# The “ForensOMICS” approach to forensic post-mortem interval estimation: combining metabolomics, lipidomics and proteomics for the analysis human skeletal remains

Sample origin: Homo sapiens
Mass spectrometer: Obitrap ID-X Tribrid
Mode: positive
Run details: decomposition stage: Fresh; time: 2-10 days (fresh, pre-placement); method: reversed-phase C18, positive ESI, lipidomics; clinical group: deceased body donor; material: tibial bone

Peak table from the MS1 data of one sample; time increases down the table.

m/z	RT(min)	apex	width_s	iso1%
858.103	11.52	1.1e6	6	-
799.559	11.52	1.1e6	11	-
1080.801	11.52	9.6e5	3	75
1096.796	11.52	6.5e5	3	-
839.654	11.52	6.3e5	4	50
1052.768	11.52	6.0e5	2	-
1008.744	11.52	6.0e5	14	-
924.142	11.52	5.6e5	4	-
421.354	11.52	5.5e5	4	-
772.616	11.52	5.5e5	8	-
888.115	11.52	5.2e5	6	-
607.432	11.54	6.0e5	4	-
876.664	11.54	5.1e5	8	-
572.434	11.55	5.6e5	15	-
849.696	11.59	3.6e6	9	69
844.645	11.59	5.4e5	7	-
865.670	11.59	5.1e5	7	64
920.690	11.61	6.9e5	12	-
901.798	11.62	1.6e6	8	-
804.782	11.62	1.3e6	5	48
868.741	11.62	1.0e6	5	-
877.719	11.62	8.3e5	8	-
875.712	11.64	3.5e6	9	61
912.803	11.64	8.5e5	8	-
891.686	11.64	6.0e5	8	53
927.814	11.65	1.2e6	7	23
901.728	11.67	2.8e6	6	60
906.814	11.67	7.6e5	10	56
913.808	11.67	7.0e5	5	-
904.799	11.67	6.5e5	4	55
948.802	11.69	1.3e6	6	43
920.772	11.70	2.7e6	5	80
754.694	11.70	9.1e5	6	57
946.789	11.70	8.6e5	7	77
936.767	11.70	8.0e5	13	-
808.737	11.71	3.0e6	7	47
811.681	11.75	7.6e5	7	52
930.815	11.75	7.4e5	12	-
958.844	11.75	5.4e5	11	-
952.820	11.76	2.1e6	5	48
